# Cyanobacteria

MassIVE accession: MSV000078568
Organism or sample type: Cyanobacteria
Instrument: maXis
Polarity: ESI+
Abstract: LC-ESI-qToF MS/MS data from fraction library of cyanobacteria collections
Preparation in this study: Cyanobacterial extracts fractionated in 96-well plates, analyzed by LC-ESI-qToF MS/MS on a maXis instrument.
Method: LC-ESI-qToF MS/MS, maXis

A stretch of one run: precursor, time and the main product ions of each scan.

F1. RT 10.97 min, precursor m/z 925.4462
very strong (above 50% of base peak): 721.484
strong (15-50%): 722.492, 743.487, 879.441
medium (4-15%): 158.962, 226.952, 420.340, 467.261, 495.293, 496.283, 507.253, 508.587, 522.605, 721.281, 722.069, 723.508, 724.485, 744.468, 789.456, 790.479, 845.124, 880.435, 921.626, 922.019, 922.390, 922.692, 923.013, 923.519

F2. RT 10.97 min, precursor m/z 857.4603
very strong (above 50% of base peak): 721.485
strong (15-50%): 722.488
medium (4-15%): 495.295, 496.292, 723.491, 724.498

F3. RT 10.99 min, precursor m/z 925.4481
very strong (above 50% of base peak): 721.487, 722.488
strong (15-50%): 226.951, 496.304, 535.286, 723.498, 879.447
medium (4-15%): 116.068, 154.134, 259.077, 299.064, 467.262, 495.293, 507.255, 565.970, 624.454, 645.108, 650.416, 696.355, 721.191, 721.570, 724.491, 743.475, 744.469, 789.462, 811.441, 880.449, 922.000

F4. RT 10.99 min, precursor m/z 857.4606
very strong (above 50% of base peak): 721.487
strong (15-50%): 722.496, 723.493
medium (4-15%): 441.297, 467.263, 495.295

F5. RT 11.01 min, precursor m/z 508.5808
very strong (above 50% of base peak): 508.581
medium (4-15%): 170.159, 250.895, 253.132, 256.299, 270.321, 303.780, 360.252, 385.713, 405.465, 406.801, 426.844, 447.807, 468.032, 470.813, 471.811, 476.296, 481.829, 492.559, 505.409, 506.546
weak (below 4%): 506.500

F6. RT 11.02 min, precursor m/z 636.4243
very strong (above 50% of base peak): 636.423
strong (15-50%): 430.910, 438.222, 634.088, 634.411, 634.757
medium (4-15%): 196.023, 226.952, 283.316, 292.182, 294.939, 306.196, 350.225, 369.288, 396.219, 421.319, 422.186, 431.939, 433.250, 440.242, 493.254, 494.573, 498.901, 547.891, 552.288, 599.535, 622.444, 633.425

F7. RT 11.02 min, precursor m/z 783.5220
very strong (above 50% of base peak): 721.483
strong (15-50%): 604.532, 648.428, 716.404, 783.527
medium (4-15%): 145.048, 241.072, 276.285, 295.262, 318.284, 336.291, 343.251, 406.196, 407.194, 425.214, 425.981, 497.302, 527.282, 555.223, 606.544, 633.352, 646.422, 649.427, 650.428, 779.502, 779.543, 780.522, 781.514

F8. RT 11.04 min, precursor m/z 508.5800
very strong (above 50% of base peak): 508.580
medium (4-15%): 158.957, 226.955, 253.141, 254.292, 270.307, 303.995, 306.722, 306.888, 309.327, 343.025, 438.243, 439.832, 441.131, 451.504, 467.493, 490.513, 505.331, 506.565
weak (below 4%): 441.298

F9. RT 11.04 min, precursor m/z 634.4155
very strong (above 50% of base peak): 634.413
strong (15-50%): 226.949, 362.927, 430.915, 498.898, 564.498, 631.374
medium (4-15%): 236.174, 244.169, 262.172, 294.869, 295.142, 296.337, 350.255, 363.925, 364.263, 395.745, 396.214, 431.933, 503.446, 563.367, 563.457, 566.891, 598.395, 613.450, 630.779, 631.451, 631.498

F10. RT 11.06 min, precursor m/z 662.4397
very strong (above 50% of base peak): 662.441
strong (15-50%): 438.225
medium (4-15%): 169.987, 226.954, 304.272, 336.292, 362.934, 381.092, 419.219, 420.213, 437.283, 439.234, 449.296, 482.394, 498.894, 524.836, 619.743, 622.409, 622.464, 626.418, 633.479, 638.855, 644.087, 659.422, 659.508, 660.112, 660.424, 660.552

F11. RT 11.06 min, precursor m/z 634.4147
very strong (above 50% of base peak): 634.415
strong (15-50%): 226.953, 362.927, 430.919
medium (4-15%): 122.095, 145.946, 158.964, 205.165, 206.155, 227.949, 243.110, 337.209, 346.258, 361.270, 386.254, 498.894, 499.426, 501.231, 563.445, 563.861, 564.475, 566.871, 569.374, 604.332, 614.443, 631.423, 632.381, 632.533

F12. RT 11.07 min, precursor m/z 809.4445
very strong (above 50% of base peak): 809.444
strong (15-50%): 555.222, 581.235
medium (4-15%): 146.119, 177.011, 186.887, 226.947, 311.257, 351.251, 359.124, 362.925, 363.927, 385.179, 467.284, 523.617, 527.307, 540.922, 557.219, 574.125, 581.498, 582.287, 646.408, 669.977, 740.500, 765.579, 782.818, 806.575, 807.556

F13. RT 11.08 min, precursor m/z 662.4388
very strong (above 50% of base peak): 662.442
strong (15-50%): 438.226
medium (4-15%): 169.989, 226.957, 303.266, 304.274, 336.296, 362.933, 389.849, 420.219, 439.231, 619.610, 626.944, 659.448, 659.583, 659.803, 660.415, 660.562, 660.629
weak (below 4%): 142.942, 333.272, 365.272, 592.804, 626.417, 639.746, 658.630, 660.082, 660.748

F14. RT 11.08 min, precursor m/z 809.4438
very strong (above 50% of base peak): 809.449
strong (15-50%): 555.218, 581.237, 807.565
medium (4-15%): 121.114, 146.134, 158.971, 174.944, 200.956, 226.953, 270.988, 273.175, 277.316, 289.004, 291.190, 299.204, 329.039, 351.255, 524.820, 525.372, 539.410, 556.238, 565.351, 676.771, 710.322, 788.128, 805.680, 806.574

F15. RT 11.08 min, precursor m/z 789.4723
very strong (above 50% of base peak): 721.487
strong (15-50%): 561.450, 722.492, 723.499, 787.462
medium (4-15%): 161.093, 226.954, 230.994, 284.226, 316.065, 334.270, 351.249, 365.284, 402.310, 489.233, 495.300, 522.613, 562.449, 648.436, 649.440, 650.433, 652.896, 653.398, 666.067, 723.577, 724.529, 786.542, 789.469

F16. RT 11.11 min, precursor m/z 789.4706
very strong (above 50% of base peak): 721.482, 722.488, 787.459
strong (15-50%): 158.967, 226.953, 561.448, 723.492, 785.430, 789.463
medium (4-15%): 230.992, 249.013, 328.331, 352.366, 367.202, 467.260, 468.264, 493.258, 495.289, 562.451, 612.568, 646.426, 649.433, 650.427, 662.495, 719.431, 786.410, 786.550, 787.055

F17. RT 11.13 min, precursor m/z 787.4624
very strong (above 50% of base peak): 721.485, 784.430, 787.460
strong (15-50%): 555.220, 561.449, 562.449, 649.427, 650.440, 722.491, 783.434, 785.432
medium (4-15%): 158.961, 226.956, 285.238, 325.236, 352.363, 424.237, 495.299, 522.588, 563.455, 647.423, 648.419, 653.406, 716.405, 718.426, 783.578, 783.654, 785.509

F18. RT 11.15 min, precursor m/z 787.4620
very strong (above 50% of base peak): 787.464
strong (15-50%): 226.954, 561.450, 721.484, 722.492, 783.436, 784.426, 785.433
medium (4-15%): 133.030, 177.096, 311.273, 325.234, 351.245, 467.255, 495.293, 523.588, 551.245, 555.220, 562.450, 563.452, 622.533, 628.253, 648.432, 649.432, 650.440, 718.416, 723.474, 785.533

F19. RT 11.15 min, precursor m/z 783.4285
very strong (above 50% of base peak): 555.223, 783.432
strong (15-50%): 561.444, 648.424, 649.423, 650.440, 781.657
medium (4-15%): 185.195, 288.990, 324.262, 325.234, 336.299, 350.937, 351.258, 392.332, 424.201, 557.296, 646.409, 651.435, 715.395, 717.423, 718.438, 721.475, 766.577, 779.469, 779.523, 779.641, 781.429

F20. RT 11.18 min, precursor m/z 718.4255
very strong (above 50% of base peak): 495.292, 650.438
strong (15-50%): 158.965, 243.075, 364.256, 406.196, 424.210, 467.260, 468.263, 648.417, 649.424, 651.435, 652.449, 653.398, 715.394, 716.412, 716.518, 718.433
medium (4-15%): 191.183, 239.107, 283.227, 473.338, 496.296, 636.420, 646.421, 650.338, 662.438, 697.459

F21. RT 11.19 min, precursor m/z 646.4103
very strong (above 50% of base peak): 407.191, 424.220, 646.408
strong (15-50%): 153.056, 158.967, 195.976, 223.992, 226.950, 306.237, 386.307, 392.185, 404.202, 406.199, 413.228, 418.194, 420.226, 425.303, 438.213, 476.344, 562.352, 587.429, 600.734, 624.084, 626.513, 628.387, 628.517, 643.489, 644.888

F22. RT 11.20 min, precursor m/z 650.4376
very strong (above 50% of base peak): 648.420, 650.438
strong (15-50%): 396.218, 647.450
medium (4-15%): 159.150, 231.006, 303.191, 311.301, 313.221, 331.207, 363.929, 375.794, 380.430, 392.284, 395.181, 406.200, 420.265, 424.206, 425.245, 426.214, 432.292, 438.220, 531.215, 538.298, 640.312, 647.961, 648.528, 648.765

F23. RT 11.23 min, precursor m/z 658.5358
very strong (above 50% of base peak): 257.109, 420.218, 436.207, 438.223, 658.531
strong (15-50%): 169.986, 193.155, 219.137, 232.957, 245.151, 249.169, 252.876, 263.178, 303.267, 304.276, 331.225, 336.111, 394.192, 394.215, 421.227, 423.260, 582.871, 583.390, 584.384, 608.062, 634.426, 655.452, 655.615

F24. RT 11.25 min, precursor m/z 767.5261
very strong (above 50% of base peak): 767.522
strong (15-50%): 495.291
medium (4-15%): 109.099, 135.117, 237.224, 283.221, 301.089, 346.246, 395.209, 496.291, 511.284, 567.893, 636.416, 747.503, 764.518, 764.999, 765.498
weak (below 4%): 158.959, 226.882, 243.086, 275.213, 280.268, 296.956, 311.254, 362.923, 522.601, 696.456, 697.801

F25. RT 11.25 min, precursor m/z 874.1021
very strong (above 50% of base peak): 809.441
strong (15-50%): 810.444, 874.098
medium (4-15%): 136.059, 257.174, 269.956, 430.915, 438.517, 447.287, 472.895, 488.816, 568.906, 602.045, 619.308, 634.873, 637.423, 664.446, 770.830, 808.654, 809.611, 811.447, 835.438, 844.541, 851.049, 859.477, 869.566, 871.555, 871.739

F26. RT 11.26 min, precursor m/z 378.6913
very strong (above 50% of base peak): 378.691
medium (4-15%): 104.914, 105.069, 106.921, 145.941, 179.148, 226.954, 243.105, 251.114, 273.144, 309.134, 309.165, 333.213, 337.261, 359.145, 362.677, 369.684, 370.676, 375.813, 376.189

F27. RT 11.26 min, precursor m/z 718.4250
very strong (above 50% of base peak): 650.435, 718.421
strong (15-50%): 210.197, 225.102, 237.220, 298.189, 309.074, 319.269, 395.201, 423.354, 438.262, 438.491, 467.263, 474.311, 495.294, 497.292, 559.428, 589.222, 624.967, 648.425, 651.431, 653.512, 690.360, 692.463, 714.769, 716.390, 716.549, 716.904

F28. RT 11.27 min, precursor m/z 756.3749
very strong (above 50% of base peak): 756.372
strong (15-50%): 565.280, 566.279, 652.363
medium (4-15%): 105.068, 130.075, 461.255, 494.558, 521.289, 522.297, 523.287, 533.291, 535.471, 559.260, 561.308, 567.284, 578.285, 590.294, 603.262, 605.276, 635.288, 653.365, 654.366, 712.388, 713.391, 724.350, 738.359, 753.504

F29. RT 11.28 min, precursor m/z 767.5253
very strong (above 50% of base peak): 767.527
strong (15-50%): 495.292
medium (4-15%): 109.104, 127.032, 149.139, 212.098, 219.219, 226.951, 236.290, 285.234, 357.687, 409.163, 430.908, 495.569, 496.292, 497.294, 498.895, 509.296, 510.328, 523.599, 634.419, 636.428, 721.432, 765.437, 765.498, 765.599
weak (below 4%): 301.089, 765.031

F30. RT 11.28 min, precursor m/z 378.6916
very strong (above 50% of base peak): 378.692
medium (4-15%): 105.070, 132.079, 147.941, 174.932, 190.089, 190.910, 226.951, 251.124, 270.319, 340.688, 357.187, 363.189, 363.690, 364.683, 365.175, 368.236, 369.682, 370.178, 376.288, 376.346, 377.172
weak (below 4%): 192.103

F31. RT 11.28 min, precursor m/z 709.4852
very strong (above 50% of base peak): 709.485
medium (4-15%): 95.087, 109.100, 158.966, 203.051, 239.107, 260.174, 285.245, 291.145, 315.879, 317.168, 438.159, 439.234, 455.264, 484.281, 495.292, 549.288, 571.457, 629.380, 663.461, 682.799, 683.466, 692.560, 705.506, 706.455, 707.124, 707.436, 707.491

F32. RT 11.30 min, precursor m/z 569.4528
very strong (above 50% of base peak): 569.453
strong (15-50%): 566.030
medium (4-15%): 149.135, 158.966, 226.955, 262.172, 283.310, 294.936, 304.304, 362.926, 430.905, 533.331, 553.374, 566.393

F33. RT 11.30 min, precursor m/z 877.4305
very strong (above 50% of base peak): 809.445, 874.106
strong (15-50%): 810.443, 873.598, 874.598, 875.113, 875.607, 877.436
medium (4-15%): 348.282, 357.195, 438.526, 472.109, 490.998, 538.359, 555.231, 569.459, 581.246, 776.363, 809.616, 811.460, 839.220, 846.564, 853.318, 873.106, 873.359, 873.729, 875.669, 875.750

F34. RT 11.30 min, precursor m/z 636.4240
very strong (above 50% of base peak): 569.453
strong (15-50%): 570.458, 636.423
medium (4-15%): 206.143, 226.950, 250.258, 263.188, 274.247, 283.283, 346.259, 362.932, 392.182, 414.225, 430.913, 491.315, 542.493, 550.383, 571.452, 571.494, 590.398, 611.485, 620.439, 622.452, 633.436, 633.521, 634.108, 634.158, 634.493

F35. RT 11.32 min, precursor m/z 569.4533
very strong (above 50% of base peak): 569.453
medium (4-15%): 158.966, 226.949, 268.305, 362.937, 527.438
weak (below 4%): 159.116, 195.144, 202.049, 223.172, 228.966, 305.127, 305.239, 324.337, 364.940, 383.216, 400.279, 430.309, 430.922, 432.914, 507.294, 507.402, 537.390, 554.592, 566.040, 566.120, 566.365, 566.607

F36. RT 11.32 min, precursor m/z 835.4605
very strong (above 50% of base peak): 835.459
strong (15-50%): 581.235
medium (4-15%): 226.952, 362.928, 468.139, 479.305, 522.612, 578.284, 582.245, 583.236, 833.730
weak (below 4%): 161.130, 168.959, 201.091, 247.135, 292.185, 294.947, 299.196, 301.101, 307.144, 330.025, 358.253, 437.269, 574.366, 636.414, 664.469, 768.543, 815.616

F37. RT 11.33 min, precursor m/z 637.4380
very strong (above 50% of base peak): 569.454, 570.458
strong (15-50%): 430.914, 622.445, 634.427, 635.444, 635.486, 637.431
medium (4-15%): 148.004, 158.966, 211.097, 226.952, 309.263, 311.301, 359.150, 362.933, 364.948, 382.234, 430.292, 460.330, 471.388, 482.532, 542.503, 571.460, 595.507, 620.443, 620.876, 623.465

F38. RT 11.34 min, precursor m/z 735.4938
very strong (above 50% of base peak): 735.498
strong (15-50%): 495.293
medium (4-15%): 97.032, 109.098, 113.094, 128.041, 185.041, 219.212, 223.218, 226.950, 238.215, 311.254, 312.257, 429.277, 430.918, 437.231, 481.278, 482.284, 496.298, 496.331, 552.251, 566.298, 664.457, 665.452, 712.469, 731.679, 731.814, 732.812

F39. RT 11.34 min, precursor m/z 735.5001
very strong (above 50% of base peak): 735.501
medium (4-15%): 481.277, 482.273, 495.287, 522.594, 731.810, 732.432, 733.456
weak (below 4%): 185.038, 307.207, 311.147, 311.262, 319.167, 430.913, 441.307, 479.077, 480.483, 480.565, 482.711, 496.298, 569.466, 664.453, 665.456, 711.769, 716.822, 731.483, 731.890, 732.155

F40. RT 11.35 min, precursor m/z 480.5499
very strong (above 50% of base peak): 480.549
medium (4-15%): 174.943, 252.246, 256.305, 268.158, 329.129, 383.208, 391.311, 404.808, 441.296, 477.365

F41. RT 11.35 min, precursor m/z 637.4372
very strong (above 50% of base peak): 569.448, 637.429
strong (15-50%): 158.966, 226.949, 570.456, 571.455, 622.448, 634.413
medium (4-15%): 107.943, 148.007, 250.255, 346.255, 362.925, 396.209, 396.256, 430.906, 430.935, 431.925, 472.551, 497.427, 524.581, 590.394, 599.862, 623.439, 634.491, 634.565, 634.615, 635.723

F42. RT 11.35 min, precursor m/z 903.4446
very strong (above 50% of base peak): 835.462
strong (15-50%): 735.486, 836.463, 837.468, 838.499, 873.599, 903.449
medium (4-15%): 351.180, 394.135, 491.280, 581.230, 582.242, 603.220, 618.355, 623.254, 647.388, 647.474, 703.472, 748.404, 817.528, 835.339, 835.667, 839.501, 851.529, 874.104, 874.607, 878.077, 901.520

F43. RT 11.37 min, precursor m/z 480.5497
very strong (above 50% of base peak): 480.551
medium (4-15%): 158.950, 178.987, 243.290, 246.776, 254.283, 257.313, 390.403, 441.303, 442.504, 456.135, 477.314, 477.353, 478.275, 478.810

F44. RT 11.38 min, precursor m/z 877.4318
very strong (above 50% of base peak): 873.600, 874.106
strong (15-50%): 809.437, 810.446, 811.453, 874.612, 875.102
medium (4-15%): 226.956, 331.234, 335.282, 418.160, 426.318, 495.581, 569.476, 636.427, 674.502, 691.552, 735.503, 737.521, 809.633, 812.466, 872.003, 873.420, 873.973, 874.208, 874.290, 875.607, 877.433

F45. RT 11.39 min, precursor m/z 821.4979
very strong (above 50% of base peak): 495.293, 753.513, 754.515
strong (15-50%): 755.518
medium (4-15%): 303.191, 311.255, 496.296, 497.315

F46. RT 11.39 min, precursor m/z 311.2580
very strong (above 50% of base peak): 311.257
strong (15-50%): 309.131
medium (4-15%): 95.087, 109.098, 135.116, 237.222, 245.078, 309.171

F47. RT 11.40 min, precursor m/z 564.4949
very strong (above 50% of base peak): 564.494
strong (15-50%): 362.930, 430.909
medium (4-15%): 122.071, 226.952, 228.238, 254.294, 283.086, 294.939, 311.252, 313.212, 353.273, 478.524, 554.035, 561.407, 561.468, 561.525, 561.589, 561.872, 562.360, 562.422

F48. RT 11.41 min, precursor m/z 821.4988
very strong (above 50% of base peak): 753.513
strong (15-50%): 495.294, 754.516
medium (4-15%): 496.297, 755.516, 775.491

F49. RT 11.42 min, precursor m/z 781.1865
very strong (above 50% of base peak): 781.190
medium (4-15%): 309.724, 371.091, 777.541, 779.521
weak (below 4%): 147.064, 223.069, 268.987, 297.088, 299.088, 357.075, 373.100, 391.119, 416.058, 446.118, 447.121, 494.560, 506.193, 532.085, 556.235, 641.266, 648.416, 710.491, 751.938, 778.545, 778.672, 779.385, 779.647

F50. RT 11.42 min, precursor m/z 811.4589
very strong (above 50% of base peak): 811.458
strong (15-50%): 555.224, 581.244, 583.254, 809.445
medium (4-15%): 142.944, 146.120, 147.115, 182.971, 230.992, 301.209, 329.034, 369.246, 504.372, 523.598, 553.203, 556.229, 557.215, 582.267, 584.252, 587.459, 588.461, 589.471, 590.479, 715.502, 774.503, 808.580, 808.812

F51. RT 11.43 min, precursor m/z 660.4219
very strong (above 50% of base peak): 660.424
strong (15-50%): 420.215, 438.224, 639.086, 658.578
medium (4-15%): 169.986, 248.819, 267.826, 282.316, 303.260, 310.211, 394.193, 395.192, 396.216, 418.198, 420.042, 436.212, 510.575, 522.287, 565.397, 593.383, 601.389, 621.433, 623.444, 623.524, 629.417, 657.515, 658.489
